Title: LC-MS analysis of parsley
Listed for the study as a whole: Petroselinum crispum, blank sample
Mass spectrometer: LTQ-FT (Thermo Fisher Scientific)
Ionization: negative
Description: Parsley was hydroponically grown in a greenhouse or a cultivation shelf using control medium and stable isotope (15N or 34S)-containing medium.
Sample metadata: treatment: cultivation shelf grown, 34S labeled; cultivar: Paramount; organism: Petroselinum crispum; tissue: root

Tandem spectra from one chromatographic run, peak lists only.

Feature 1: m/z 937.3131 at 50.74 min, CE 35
#	m/e	int
1	319.9778	8
2	337.2585	9
3	356.3182	7
4	364.2404	13
5	387.2188	7
6	388.1191	11
7	404.0381	7
8	406.9981	14
9	418.1825	9
10	531.1595	12
11	532.2064	19
12	561.9753	19
13	562.6162	6
14	597.3447	6
15	679.6524	13
16	728.2812	33
17	757.3557	12
18	758.4716	45
19	766.4628	8
20	776.3584	13
21	791.9919	6
22	809.5060	10
23	815.3747	8
24	835.3666	11
25	842.3961	15
26	846.3095	8
27	863.2171	9
28	874.3310	28
29	878.0577	12
30	896.5482	7
31	906.4335	100
32	908.3993	32
33	918.6254	20
34	919.3174	7
35	920.3137	55
36	920.9149	15

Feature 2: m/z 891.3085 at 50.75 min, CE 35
#	m/e	int
1	327.1675	2
2	337.2689	2
3	339.2193	5
4	341.2497	3
5	371.2371	2
6	431.0598	2
7	485.1926	4
8	515.0392	7
9	533.2326	10
10	695.3163	100
11	843.0023	18
12	873.2830	15

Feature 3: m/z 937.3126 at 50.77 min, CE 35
#	m/e	int
1	307.0787	26
2	323.1165	17
3	412.0282	12
4	514.1229	51
5	531.6664	13
6	547.2617	26
7	551.3167	31
8	561.1204	31
9	562.3763	17
10	595.5262	18
11	601.4818	10
12	664.3130	27
13	666.3000	17
14	719.1885	13
15	741.4822	11
16	742.8849	17
17	757.3444	70
18	758.3793	31
19	795.4034	19
20	800.7175	10
21	842.5435	22
22	847.7881	10
23	850.5215	35
24	851.8748	12
25	874.0083	31
26	879.2043	22
27	890.3665	21
28	892.5764	11
29	893.3502	11
30	894.4269	17
31	906.3976	100
32	907.5861	29
33	908.2973	44
34	918.3521	11
35	919.2988	30
36	920.4518	62

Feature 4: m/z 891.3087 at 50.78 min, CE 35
#	m/e	int
1	327.2817	2
2	337.2728	2
3	339.3119	3
4	341.2484	3
5	371.1741	2
6	413.2845	2
7	455.1447	2
8	485.1036	4
9	515.1494	5
10	533.2692	8
11	695.2662	100
12	843.0786	18
13	873.1296	18

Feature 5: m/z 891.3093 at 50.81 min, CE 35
#	m/e	int
1	327.1746	2
2	337.2430	3
3	339.2637	2
4	431.2073	2
5	485.0634	4
6	515.2643	6
7	533.1598	10
8	695.2969	100
9	843.1251	18
10	873.3207	13

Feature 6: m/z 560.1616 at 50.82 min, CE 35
#	m/e	int
1	203.0929	41
2	256.1991	77
3	331.1821	16
4	341.2677	29
5	343.3721	26
6	394.3200	21
7	405.7322	18
8	430.1603	47
9	444.4808	36
10	458.6587	100
11	510.5638	68
12	513.4115	49
13	516.3637	23
14	533.2057	14
15	541.2736	74
16	542.1804	25

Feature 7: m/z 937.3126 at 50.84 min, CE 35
#	m/e	int
1	311.0243	31
2	323.1318	14
3	355.2255	9
4	357.3217	12
5	417.3291	15
6	477.1776	12
7	547.4762	7
8	561.2402	52
9	562.4105	12
10	563.5547	11
11	583.9499	9
12	633.2155	15
13	669.5436	18
14	679.2353	8
15	687.0082	14
16	711.3349	8
17	723.4117	14
18	725.3473	7
19	733.5818	39
20	743.4540	13
21	790.1451	9
22	813.2733	31
23	817.2786	22
24	821.5858	18
25	843.1349	9
26	861.3972	7
27	875.2927	12
28	885.5931	26
29	895.3181	30
30	906.5385	38
31	907.4938	26
32	909.1454	33
33	919.3990	11
34	920.2956	9
35	921.2852	100
36	924.4536	12

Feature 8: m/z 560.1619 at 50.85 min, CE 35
#	m/e	int
1	252.0476	71
2	297.3691	44
3	337.2623	52
4	367.4135	34
5	368.1937	62
6	371.2316	13
7	435.9267	100
8	497.1725	84
9	501.4482	98
10	511.1760	39
11	517.4088	45
12	532.3277	55
13	541.2684	82
14	543.1744	86
15	544.9266	32

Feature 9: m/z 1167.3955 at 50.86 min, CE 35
#	m/e	int
1	521.3043	61
2	856.8098	100
3	909.6243	50
4	917.6016	18
5	1006.2180	72
6	1081.1952	26
7	1118.3154	24
8	1130.8652	18
9	1148.4990	26

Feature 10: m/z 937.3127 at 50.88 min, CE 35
#	m/e	int
1	283.1964	9
2	320.1973	19
3	363.3983	15
4	417.1600	30
5	424.8024	7
6	470.1060	13
7	507.2617	10
8	509.2056	21
9	523.6444	37
10	532.5850	15
11	561.0295	16
12	562.5977	13
13	580.3992	14
14	597.4781	7
15	655.0384	14
16	683.2994	11
17	702.7657	12
18	714.2181	14
19	737.7874	30
20	759.4611	14
21	763.2271	19
22	770.9961	32
23	777.1913	8
24	789.4478	33
25	799.5292	14
26	802.2872	6
27	821.5527	37
28	833.0528	12
29	844.5091	9
30	867.6182	15
31	895.3130	22
32	903.4666	15
33	906.8993	19
34	909.3142	35
35	919.6862	9
36	921.1302	100

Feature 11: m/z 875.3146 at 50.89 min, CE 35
#	m/e	int
1	254.2066	13
2	272.1205	35
3	290.0700	4
4	293.2677	11
5	306.1143	3
6	308.1363	74
7	309.3223	4
8	310.1780	2
9	339.3529	3
10	437.2379	2
11	548.3032	4
12	564.3840	2
13	566.2242	100
14	567.2427	6
15	583.5495	2
16	600.4094	3
17	601.5917	4
18	602.3151	13
19	604.4461	4
20	617.3930	2
21	728.5011	3
22	745.3332	15
23	746.3922	50
24	856.7279	14
25	857.4464	32

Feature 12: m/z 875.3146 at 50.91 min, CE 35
#	m/e	int
1	254.1756	16
2	272.0609	32
3	290.1556	4
4	293.1976	13
5	305.9401	2
6	308.0901	66
7	339.2966	2
8	437.3854	3
9	548.2086	5
10	564.1675	4
11	566.2234	100
12	567.3068	3
13	601.2133	2
14	602.2742	12
15	745.4099	11
16	746.3482	37
17	813.4363	3
18	856.4535	5
19	857.3894	31

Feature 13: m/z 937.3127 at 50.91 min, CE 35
#	m/e	int
1	324.3161	12
2	337.2157	7
3	346.2177	11
4	364.7343	16
5	417.1959	19
6	516.1874	14
7	525.5980	18
8	561.2247	31
9	563.4150	22
10	658.1353	15
11	666.1426	30
12	671.3928	14
13	726.1102	24
14	728.9479	11
15	735.4484	21
16	743.4822	8
17	748.2871	8
18	758.4672	15
19	759.4094	14
20	763.5046	42
21	775.0886	11
22	777.1843	29
23	779.3824	13
24	799.8432	21
25	803.4440	22
26	832.8952	21
27	849.1662	10
28	853.4708	19
29	877.4673	8
30	879.7736	13
31	895.3856	48
32	909.3171	19
33	917.0001	26
34	919.5328	12
35	921.2459	100
36	921.9346	14

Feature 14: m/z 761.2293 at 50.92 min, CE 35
#	m/e	int
1	269.1662	49
2	491.3682	23
3	545.2260	100
4	563.2075	58
5	619.2837	9
6	641.3391	6
7	687.1948	9
8	699.2155	3
9	742.5418	2
10	743.3893	9

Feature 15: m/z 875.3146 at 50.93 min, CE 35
#	m/e	int
1	254.1468	11
2	272.1836	29
3	290.1352	5
4	293.1854	9
5	308.1157	57
6	437.2441	2
7	548.3438	3
8	566.2028	100
9	567.2438	9
10	602.2314	12
11	728.2466	4
12	746.2346	46
13	747.2730	7
14	813.4400	3
15	857.2173	26
16	858.3591	5

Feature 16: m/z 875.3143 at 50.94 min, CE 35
#	m/e	int
1	254.0289	8
2	272.1553	26
3	290.0820	6
4	293.2809	9
5	308.1367	49
6	437.1716	4
7	548.2444	3
8	566.2069	100
9	567.3554	4
10	601.3210	3
11	602.2995	5
12	728.4393	3
13	745.4937	11
14	746.3306	40
15	813.5103	3
16	856.5727	5
17	857.3159	21

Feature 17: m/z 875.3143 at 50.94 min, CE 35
#	m/e	int
1	254.1014	12
2	272.1674	24
3	273.0847	3
4	290.0969	5
5	293.2000	9
6	308.1489	59
7	309.2627	6
8	548.2208	6
9	566.2580	100
10	567.3599	15
11	602.1520	7
12	603.2592	3
13	746.2664	41
14	747.3146	9
15	813.4677	3
16	857.2636	20
17	858.4247	7

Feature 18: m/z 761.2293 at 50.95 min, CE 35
#	m/e	int
1	269.0396	51
2	491.2857	28
3	545.2802	100
4	563.2526	59
5	619.2780	6
6	641.3253	5
7	687.2571	10
8	716.9493	3
9	743.2652	10

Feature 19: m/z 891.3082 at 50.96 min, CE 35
#	m/e	int
1	327.2216	2
2	337.1666	3
3	339.3260	3
4	371.1704	2
5	413.3171	2
6	431.2087	2
7	485.2869	5
8	515.2578	6
9	533.2203	9
10	545.2451	4
11	563.3309	2
12	695.3007	100
13	696.2414	2
14	843.0831	18
15	873.1970	19

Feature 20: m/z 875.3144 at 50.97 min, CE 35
#	m/e	int
1	254.1075	7
2	272.1697	24
3	290.1155	5
4	293.1444	8
5	308.0840	58
6	309.1834	3
7	548.3046	4
8	566.2356	100
9	567.2349	14
10	602.2408	9
11	728.4041	2
12	746.2883	34
13	747.3431	7
14	857.2874	20
15	858.3908	5

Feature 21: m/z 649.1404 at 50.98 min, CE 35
#	m/e	int
1	225.1243	21
2	321.2960	9
3	368.3569	31
4	383.1577	58
5	405.6713	34
6	453.4562	40
7	472.5442	53
8	486.2909	22
9	487.1390	35
10	511.8879	100
11	513.3773	17
12	556.5604	42
13	562.3054	83
14	586.3778	26
15	588.3743	35
16	589.3539	38
17	603.3071	22
18	606.3168	46
19	613.5856	37
20	616.4771	24
21	619.8079	37
22	631.5424	32

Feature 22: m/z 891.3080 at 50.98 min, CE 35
#	m/e	int
1	327.1598	4
2	337.0955	3
3	339.1670	4
4	341.1496	2
5	371.1796	2
6	413.2078	2
7	485.1516	4
8	515.1898	7
9	533.1778	9
10	545.2632	9
11	563.2701	4
12	695.3134	100
13	696.2487	17
14	843.0864	16
15	844.1168	2
16	847.3094	2
17	873.1972	20
18	874.1850	5

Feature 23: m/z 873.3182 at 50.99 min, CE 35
#	m/e	int
1	254.0704	22
2	272.1855	48
3	288.1882	7
4	290.1628	6
5	291.2929	8
6	293.2137	10
7	306.1135	52
8	308.1817	50
9	327.0838	4
10	339.0994	3
11	412.1628	2
12	435.4414	5
13	484.1874	3
14	520.3453	3
15	546.3452	6
16	548.2145	3
17	562.5026	2
18	564.1857	98
19	565.1270	3
20	566.1968	100
21	598.2038	3
22	599.7719	4
23	600.4111	23
24	695.4502	7
25	700.3531	4
26	743.7028	11
27	744.3242	60
28	811.3992	7
29	827.4921	2
30	828.2690	5
31	829.4108	11
32	854.6397	14
33	855.2940	50

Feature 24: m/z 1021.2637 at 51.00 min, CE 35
#	m/e	int
1	663.0883	23
2	682.9957	95
3	726.8968	36
4	858.6143	44
5	889.0715	88
6	975.1755	34
7	976.5217	68
8	985.6398	77
9	1002.7789	25
10	1003.5801	100

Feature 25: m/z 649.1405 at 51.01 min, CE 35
#	m/e	int
1	287.0778	18
2	323.0629	9
3	340.3481	15
4	373.3576	7
5	443.1193	7
6	455.0605	5
7	471.5489	17
8	472.2502	17
9	473.3157	100
10	486.3539	38
11	513.1310	26
12	526.3182	9
13	549.4022	12
14	564.9584	29
15	587.0681	13
16	589.0231	6
17	604.4692	23
18	630.2421	39
19	631.0309	9
20	634.5427	15
21	635.2321	8

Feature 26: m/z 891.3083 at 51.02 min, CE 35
#	m/e	int
1	327.1584	3
2	337.1768	2
3	339.2950	3
4	413.3010	2
5	431.2648	3
6	485.2355	4
7	515.1554	7
8	533.2419	8
9	545.2891	4
10	695.2969	100
11	843.0734	16
12	873.1810	21

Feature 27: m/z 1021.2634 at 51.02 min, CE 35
#	m/e	int
1	323.3235	83
2	612.3542	15
3	771.4761	40
4	772.2609	33
5	873.4193	19
6	878.5189	37
7	901.2185	46
8	913.6188	10
9	940.5165	21
10	977.0774	48
11	991.4161	31
12	992.2283	44
13	1003.5822	100

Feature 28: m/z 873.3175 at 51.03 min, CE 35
#	m/e	int
1	254.0695	20
2	272.0989	68
3	288.2590	3
4	290.1921	3
5	291.3172	10
6	293.1728	6
7	302.3092	2
8	303.9211	3
9	306.1544	38
10	308.2856	46
11	371.2256	4
12	422.2292	4
13	435.3792	2
14	484.4180	3
15	515.1669	3
16	520.4606	5
17	543.4362	4
18	546.2202	6
19	548.2925	4
20	564.2105	88
21	565.3400	7
22	566.3073	100
23	600.1940	25
24	669.4977	2
25	695.3758	3
26	708.5956	3
27	726.3845	3
28	743.2678	2
29	744.4047	94
30	785.3215	3
31	811.5021	10
32	828.2780	4
33	829.4511	13
34	837.3195	5
35	854.8774	32
36	855.5273	29

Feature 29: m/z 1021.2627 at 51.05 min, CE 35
#	m/e	int
1	286.2339	35
2	489.5651	41
3	575.4012	42
4	670.3080	49
5	705.4921	71
6	818.5889	48
7	891.4460	33
8	945.2758	41
9	958.4510	29
10	976.4751	15
11	977.2194	100
12	985.3936	22

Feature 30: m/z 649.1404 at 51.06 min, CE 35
#	m/e	int
1	323.0450	16
2	417.2830	33
3	463.3359	19
4	469.1758	14
5	471.6666	21
6	472.5154	100
7	473.4846	51
8	516.4411	4
9	561.4024	5
10	562.3327	8
11	588.6086	26
12	589.3548	30
13	603.2411	8
14	605.3785	29
15	606.5259	5
16	607.5009	17
17	620.1992	10
18	622.1501	7
19	630.6656	42

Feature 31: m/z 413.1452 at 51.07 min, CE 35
#	m/e	int
1	179.0975	7
2	194.0827	16
3	209.0389	100

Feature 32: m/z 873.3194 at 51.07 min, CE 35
#	m/e	int
1	254.0936	16
2	272.2016	45
3	288.2041	4
4	290.1426	3
5	291.2810	8
6	293.3519	7
7	306.0177	49
8	308.1104	55
9	309.1253	3
10	435.2968	4
11	484.3688	4
12	515.1776	4
13	520.3386	3
14	546.2226	3
15	548.2764	3
16	563.6218	10
17	564.2504	100
18	565.2194	4
19	566.3598	89
20	597.1620	3
21	600.2955	16
22	695.4107	5
23	726.2569	4
24	743.7291	19
25	744.4547	58
26	781.4272	3
27	793.6221	3
28	810.8016	4
29	811.5496	3
30	825.5128	4
31	828.7874	5
32	829.4555	8
33	837.4177	3
34	843.2355	3
35	854.6429	14
36	855.3610	37

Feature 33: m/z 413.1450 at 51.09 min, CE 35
#	m/e	int
1	179.0014	8
2	194.0946	17
3	209.0297	100

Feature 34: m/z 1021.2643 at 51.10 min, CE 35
#	m/e	int
1	311.3333	54
2	748.5790	74
3	750.0847	18
4	761.7108	51
5	782.0609	72
6	891.7469	36
7	934.5334	98
8	1004.4540	100

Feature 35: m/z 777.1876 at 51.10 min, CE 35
#	m/e	int
1	705.4033	12
2	733.2596	100

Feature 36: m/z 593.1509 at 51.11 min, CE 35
#	m/e	int
1	177.0131	3
2	284.0280	31
3	299.1777	100
4	341.1730	10
5	447.3115	5
6	461.0718	14
7	482.2945	2
8	496.4782	5
9	503.1245	4
10	519.4470	2
11	533.4604	3
12	549.7603	8

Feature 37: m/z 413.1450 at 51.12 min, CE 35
#	m/e	int
1	179.0159	8
2	194.0164	17
3	209.0237	100

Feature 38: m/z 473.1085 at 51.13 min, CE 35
#	m/e	int
1	268.1333	21
2	269.0562	100
3	270.1632	4
4	413.1789	16

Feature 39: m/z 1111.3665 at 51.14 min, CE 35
#	m/e	int
1	366.1500	18
2	503.1488	16
3	519.2012	15
4	651.5319	19
5	723.3904	29
6	787.3768	47
7	838.6534	26
8	873.5717	11
9	934.9110	22
10	960.4573	41
11	965.4666	26
12	1031.2759	40
13	1063.3767	19
14	1081.5535	88
15	1093.0208	100

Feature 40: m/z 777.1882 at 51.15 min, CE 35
#	m/e	int
1	705.2778	11
2	733.2128	100
